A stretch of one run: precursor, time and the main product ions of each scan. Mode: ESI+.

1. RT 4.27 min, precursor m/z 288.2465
strong (>30%): 252.232 222.218 234.226 278.927 228.888 200.055 252.255 217.193 186.181 253.268 271.237
medium (5-30%): 251.227 235.219 266.912 169.159 268.901 288.244 173.127

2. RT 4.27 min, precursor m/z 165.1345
strong (>30%): 111.115 138.128 82.064 155.982
medium (5-30%): 142.978 165.134

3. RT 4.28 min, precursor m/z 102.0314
strong (>30%): 88.023 97.026
medium (5-30%): 90.525

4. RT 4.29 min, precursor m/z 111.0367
strong (>30%): 79.019 88.021 87.005 97.030 91.027 99.014
medium (5-30%): 109.036 106.137

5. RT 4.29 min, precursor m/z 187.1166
strong (>30%): 187.120
medium (5-30%): 170.957 127.109
weak (<5%): 157.057

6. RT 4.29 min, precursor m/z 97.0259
strong (>30%): 97.006 97.074

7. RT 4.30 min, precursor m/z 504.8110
strong (>30%): 133.094 147.098 89.063 177.115 131.110 131.009 414.756 203.105 197.084 193.066 179.109 278.891 253.158 151.084 178.122 202.118 103.086 374.771

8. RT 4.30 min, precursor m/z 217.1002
strong (>30%): 217.102
medium (5-30%): 189.109 199.988 95.087
weak (<5%): 151.934 214.084

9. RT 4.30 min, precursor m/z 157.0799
strong (>30%): 142.983 98.013 133.988 137.953 138.992 111.964
medium (5-30%): 141.086

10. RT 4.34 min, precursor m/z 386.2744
strong (>30%): 236.142 350.877 86.096 371.092 137.170 194.904 336.374 342.236 217.080 357.146 368.890 368.995 323.226 203.142 316.859 202.125 157.084 330.225

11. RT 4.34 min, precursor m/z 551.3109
strong (>30%): 103.075 147.109 219.142 133.085 508.274 549.358 177.111 188.101 382.848 526.991 365.176 207.033 247.934 120.102 367.153 498.477 488.814 353.230

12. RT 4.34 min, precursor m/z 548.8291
strong (>30%): 89.057 235.149 107.088 521.715 101.064 251.152 131.071 433.827 218.099 338.925 239.958 509.949 147.099 341.791 501.819 491.291 321.137 511.363

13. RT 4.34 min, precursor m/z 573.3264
strong (>30%): 573.333
medium (5-30%): 382.871 570.838 147.099 244.160 213.082 546.276 397.999 553.228 103.079 328.860 553.174 356.231 205.103 133.088 278.108 420.226 162.125

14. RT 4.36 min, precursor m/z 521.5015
strong (>30%): 507.494 498.503 507.995 519.963
medium (5-30%): 381.288 277.094 456.279 480.968 453.994 465.075 385.982 250.931 442.930 268.142 227.934 350.973 465.117 334.854

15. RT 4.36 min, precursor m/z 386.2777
strong (>30%): 386.280 350.939 256.882 329.891 247.912 350.861 230.935 368.847 258.112 273.851 328.899 308.126
medium (5-30%): 189.094 354.021 368.267 369.895 298.839 247.094

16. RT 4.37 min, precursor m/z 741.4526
strong (>30%): 741.462
medium (5-30%): 518.354 589.932 448.098 458.355 737.890 134.089 177.114 403.782 336.863 599.008 605.717 606.575 560.758 539.785 215.125 600.760 589.436

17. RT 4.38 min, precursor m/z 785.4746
strong (>30%): 785.486
medium (5-30%): 780.260 406.151 283.183 640.190 678.696 615.727
weak (<5%): 530.608 558.925 711.671 538.384 299.178 446.785 678.068 766.392 406.274 687.676 644.314

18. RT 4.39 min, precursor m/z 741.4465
strong (>30%): 588.764 730.911 133.076 177.109 458.824 437.104 168.858 450.783 648.260 374.835 525.283 565.790 472.973 453.146 565.353 685.237 668.234 739.186

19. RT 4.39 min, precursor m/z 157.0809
strong (>30%): 157.082
medium (5-30%): 142.979 138.993 123.964 133.976 102.968 106.959

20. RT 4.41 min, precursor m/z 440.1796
strong (>30%): 440.186 431.184
medium (5-30%): 367.021 232.994 186.988 204.996 409.033 170.993 349.008 311.027 235.164 368.019 293.015 267.208 133.083 251.007 321.007 158.998

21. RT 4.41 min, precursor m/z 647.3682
strong (>30%): 453.334 454.338
medium (5-30%): 189.165 407.333 147.101 285.220 425.356 295.244 191.121 313.205 617.355
weak (<5%): 463.388 565.560 350.147 616.796 411.260 459.103 560.154

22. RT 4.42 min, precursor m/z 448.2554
strong (>30%): 440.184 156.075 103.075 110.073 440.686 431.185 446.278 159.004 373.235 293.016 402.949 87.082 233.069 143.081 358.909 430.888
medium (5-30%): 446.340 314.164

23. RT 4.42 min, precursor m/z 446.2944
strong (>30%): 103.074 133.085
medium (5-30%): 156.074 107.079 352.377 241.122 312.665 238.147 179.121 361.141 440.174 133.061 170.988 321.181 135.090 209.130 214.999 286.162

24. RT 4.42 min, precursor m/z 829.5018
strong (>30%): 829.509 454.348 453.335 455.340
medium (5-30%): 456.361 732.909 657.233 826.958 526.228 175.140 532.595 375.047 437.068 648.386 824.425 823.405 723.037 472.353

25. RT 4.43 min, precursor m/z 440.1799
strong (>30%): 440.186
medium (5-30%): 431.177 349.002 367.015 317.213 204.999 232.997 293.014 431.685 251.002 221.148 389.321 409.027 407.329 144.984 438.274 365.260 411.876

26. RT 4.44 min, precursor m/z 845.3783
strong (>30%): 493.332 670.353 669.365 454.336 451.339 471.338 842.976 511.337 567.353 375.057 635.343 666.346 714.849 198.084 823.634 283.054 132.052 494.357

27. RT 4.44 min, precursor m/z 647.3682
strong (>30%): 453.334 471.345 497.308 424.115 103.036 370.875 369.055 630.725 175.045 251.186
medium (5-30%): 626.766 396.846 379.276 241.152 261.058 199.122 149.128 291.152

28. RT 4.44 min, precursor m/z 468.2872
strong (>30%): 103.073 147.101 253.164 368.890 319.175 117.090 105.052
medium (5-30%): 408.844 170.079 460.312 450.333 355.231 306.818 177.118 251.085 137.053 341.210 369.830

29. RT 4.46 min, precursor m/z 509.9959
strong (>30%): 498.500 507.489 103.071 117.095 341.209 199.096 147.102 133.084 508.004
medium (5-30%): 507.294 464.018 249.165 412.833 435.842 161.115 493.795 405.946 421.888

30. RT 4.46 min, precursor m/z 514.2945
strong (>30%): 514.300
medium (5-30%): 103.075 511.314 511.850 492.948 327.871 337.136 173.128 325.070 415.227 232.144 458.827 512.390 512.321 133.082 452.011 460.989 451.278

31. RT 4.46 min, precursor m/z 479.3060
strong (>30%): 103.075 133.089 147.105 190.116 131.108 477.285 117.093 177.113 293.170 87.046 251.150 196.909 391.211 365.147 368.884 421.226 262.131 371.824

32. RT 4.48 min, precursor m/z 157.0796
strong (>30%): 157.082 133.980
medium (5-30%): 120.981 154.948 101.949

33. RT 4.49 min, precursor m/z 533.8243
strong (>30%): 103.075
medium (5-30%): 147.102 500.793 391.848 129.089 177.113 205.150 312.378 265.118 480.888 117.095 271.919 244.905 476.259 329.197 435.839 531.357 426.793

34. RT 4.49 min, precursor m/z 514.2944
strong (>30%): 514.299 511.296
medium (5-30%): 117.091 512.295 498.496 422.673 424.842 239.156 335.146 177.110 454.809 408.182 89.058 310.914 494.298 282.885 257.149 195.123

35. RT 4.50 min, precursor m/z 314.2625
strong (>30%): 278.245 296.256
medium (5-30%): 314.262 279.253 169.162 126.086 154.059 304.917 281.244 300.036 157.083 300.898 247.087 278.283 298.262 294.969 295.220 296.221

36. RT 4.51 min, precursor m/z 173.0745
strong (>30%): 173.075
medium (5-30%): 154.955 97.956 149.939 130.041 146.058

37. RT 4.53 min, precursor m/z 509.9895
strong (>30%): 507.495 299.895 498.513 498.489 318.916 426.215 302.871 306.350 424.484 507.536 350.865 406.160 496.888 507.996 386.471 446.033 470.802 378.381

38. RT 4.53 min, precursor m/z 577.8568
strong (>30%): 147.101 283.171 577.863 283.350 437.156 161.119 516.109 386.316 418.483 549.282 394.867 331.202 575.427 261.166 574.265 379.195 341.212 87.108

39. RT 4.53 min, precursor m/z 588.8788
strong (>30%): 103.076 133.082 147.103 117.088 370.344 129.088 113.056 492.127 87.041 161.114 297.187 513.766 243.115 217.120 131.104 239.075 365.261 527.849

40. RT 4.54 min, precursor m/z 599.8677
strong (>30%): 103.073 147.100 117.091 177.110 167.090 223.049
medium (5-30%): 406.863 433.805 572.545 201.148 597.901 161.100 507.089 350.133 183.080 235.159 397.252 225.190

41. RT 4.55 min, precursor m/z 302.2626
strong (>30%): 266.247 284.255
medium (5-30%): 236.235 267.247 183.174 248.235 285.260 246.221
weak (<5%): 130.049 200.200 293.912 245.873 139.150 234.219 165.131 177.160 267.038 237.218

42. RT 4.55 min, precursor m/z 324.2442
strong (>30%): 324.248
medium (5-30%): 184.089 227.135 251.963 277.095 308.191

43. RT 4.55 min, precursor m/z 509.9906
strong (>30%): 507.498 508.002 498.487
medium (5-30%): 498.986 272.927 452.799 442.843 455.964 499.844 184.131 493.136 299.901 453.281 257.221 453.946 500.979 375.297 256.919

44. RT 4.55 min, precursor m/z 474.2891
strong (>30%): 474.287 89.056 384.297 408.896 362.325 373.160 440.212 95.089
medium (5-30%): 360.447 396.850 349.680 191.128 294.365 455.234 322.835 411.291 110.072 448.248

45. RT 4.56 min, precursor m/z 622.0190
strong (>30%): 133.085 117.088 221.142 549.729 431.255 399.849 308.181 449.867
medium (5-30%): 147.103 177.133 263.915 565.920 555.106 520.357 364.192 577.349 209.138 204.976

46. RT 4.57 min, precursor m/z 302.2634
strong (>30%): 266.247 284.259
medium (5-30%): 236.239 246.223 267.235 187.089 183.176 231.893 221.190 263.228 209.047 203.066 95.048 172.140 83.101 228.006 284.190
weak (<5%): 140.134

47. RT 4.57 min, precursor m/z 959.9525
strong (>30%): 959.961 957.987
medium (5-30%): 383.864 751.711 663.192 773.685 631.678 660.156 729.327 341.123 273.211 292.109 841.071 710.668 280.156 681.495 760.753 386.022

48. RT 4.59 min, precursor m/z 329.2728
strong (>30%): 266.246 84.080 113.058
medium (5-30%): 130.087 147.116 310.904 284.277 202.104 240.893 281.913 201.040 327.274 243.138 153.089 101.101 237.210 295.221 200.198

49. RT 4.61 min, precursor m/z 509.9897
strong (>30%): 507.499 103.074 498.498 133.083 508.291 507.992 321.931
medium (5-30%): 507.407 373.213 154.080 463.243 482.810 342.812 492.127 243.123 357.721 498.603 177.114

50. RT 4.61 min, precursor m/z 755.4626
strong (>30%): 755.474
medium (5-30%): 191.130 104.077 525.793
weak (<5%): 506.815 213.127 231.099 608.644 210.091 398.782 607.357 103.071 751.522 728.321 700.412 643.980 550.719 753.961

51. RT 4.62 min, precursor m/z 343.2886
strong (>30%): 240.230
medium (5-30%): 343.293 241.234

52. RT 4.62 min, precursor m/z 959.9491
strong (>30%): 613.757 482.326 779.285 404.483 953.251 709.202 165.072 810.608 922.307 358.135 616.722 917.435 950.500 368.091 495.175 942.484 240.225 830.635

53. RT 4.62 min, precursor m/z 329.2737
strong (>30%): 329.276 240.224
medium (5-30%): 302.887 311.272 312.908 303.051 296.868 291.893 278.939 147.110 266.249 315.898 181.153 130.078 263.949 279.885 225.012 130.092

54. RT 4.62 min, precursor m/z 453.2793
strong (>30%): 103.073 147.102 117.090
medium (5-30%): 177.109 89.059 118.092 184.097 202.117 451.269 432.875 275.167 233.074 367.907 133.087 191.126 426.264 135.095 296.112

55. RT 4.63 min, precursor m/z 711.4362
strong (>30%): 131.069 502.740 438.825 429.345 365.276 668.886 133.082 195.135 617.733 153.066 626.384 371.099 558.987 631.003 685.756 544.704 209.078 598.185

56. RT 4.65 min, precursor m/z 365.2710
strong (>30%): 365.276
medium (5-30%): 219.874 275.105 307.265 194.917 233.073 352.956 255.834 273.851 220.940 344.319 322.125 165.061 191.125 309.876 84.078 325.356 229.069

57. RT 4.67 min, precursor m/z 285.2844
strong (>30%): 240.231
medium (5-30%): 241.235 245.079 183.172
weak (<5%): 209.086

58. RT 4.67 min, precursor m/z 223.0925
strong (>30%): 177.053 149.023
medium (5-30%): 150.025 178.056 206.977
weak (<5%): 121.029 167.038

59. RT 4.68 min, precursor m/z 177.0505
strong (>30%): 149.023
medium (5-30%): 166.977 137.081 167.035 177.054
weak (<5%): 159.951

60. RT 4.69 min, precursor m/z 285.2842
strong (>30%): 240.230
medium (5-30%): 241.233
weak (<5%): 243.904 244.896 221.861 188.008 183.176 228.889

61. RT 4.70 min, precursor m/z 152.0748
strong (>30%): 124.062 89.071 110.072 138.023

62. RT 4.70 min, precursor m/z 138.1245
strong (>30%): 102.969 138.126 84.960
medium (5-30%): 96.095 97.084 96.080 134.877 110.098 120.979 126.041

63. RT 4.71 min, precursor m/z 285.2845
strong (>30%): 285.287 240.231
medium (5-30%): 245.075 241.235
weak (<5%): 181.158 156.009 103.124 268.948 233.903 159.001 267.066 240.197 277.024 203.039 239.143 241.270 231.924 247.069

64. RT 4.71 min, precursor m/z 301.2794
strong (>30%): 240.231
medium (5-30%): 283.173 241.240 282.902 284.174 127.039 114.052 239.937 192.024 183.173 137.061
weak (<5%): 212.916 227.989

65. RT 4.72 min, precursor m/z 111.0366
strong (>30%): 99.532 90.526 98.512 82.020 97.027
medium (5-30%): 74.929

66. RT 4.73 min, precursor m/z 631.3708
strong (>30%): 631.377 103.076
medium (5-30%): 629.404 147.100 611.529 516.277 373.739 516.419 89.061 353.833 239.133 564.333 628.891 134.088 199.104 369.056 319.193 209.131

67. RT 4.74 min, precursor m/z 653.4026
strong (>30%): 651.406 117.089 133.082 161.112 243.122 162.114 283.174 495.801 89.061 630.975 442.280 650.909 650.392 346.850 462.993 468.819 131.115 458.411

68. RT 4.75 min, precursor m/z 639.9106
strong (>30%): 103.073 307.087 456.844 465.835 481.143 355.098 457.826 506.798 273.181 554.763 381.856 528.699 489.582 554.854 355.254 574.767 333.817 467.023

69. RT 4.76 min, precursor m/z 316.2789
strong (>30%): 280.262
medium (5-30%): 250.251 298.274 281.264 281.290 262.253 260.938 263.236 149.057 233.216
weak (<5%): 305.909 251.229 290.900 158.076 126.032 298.923 238.249 179.180

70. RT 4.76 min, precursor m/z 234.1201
strong (>30%): 133.106 188.973 198.936 227.968 225.058
medium (5-30%): 163.024

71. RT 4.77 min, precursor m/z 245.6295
strong (>30%): 230.992 155.142 182.932 214.017 221.048 232.923 232.132 204.013

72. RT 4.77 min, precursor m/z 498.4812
strong (>30%): 498.482 133.084 177.108 464.844 191.127 221.136 223.162 96.088 147.100 224.133 312.871
medium (5-30%): 103.073 334.195 349.157 332.859 300.885 421.865 450.823

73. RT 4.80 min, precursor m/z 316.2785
strong (>30%): 280.261
medium (5-30%): 298.272 316.283 281.264 250.252 197.188 278.246 299.277
weak (<5%): 260.240 262.253 109.101 214.221 248.237 235.242

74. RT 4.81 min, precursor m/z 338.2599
strong (>30%): 338.262
medium (5-30%): 303.364 256.906
weak (<5%): 327.937 189.966 270.029 328.896 336.254 123.119 336.199 215.891 277.136 309.940 332.037 308.103 250.285

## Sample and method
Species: Homo sapiens
Mass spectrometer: maXis
Preparation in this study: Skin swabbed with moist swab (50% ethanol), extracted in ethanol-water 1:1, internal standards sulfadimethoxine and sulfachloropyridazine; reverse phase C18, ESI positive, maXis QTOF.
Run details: extract: ethanol-water 1:1; material: facial skin swab; method: C18 reverse phase, ESI positive, maXis; clinical group: healthy
Title: Shiseido skin samples
Tags: skin, beauty products
Repository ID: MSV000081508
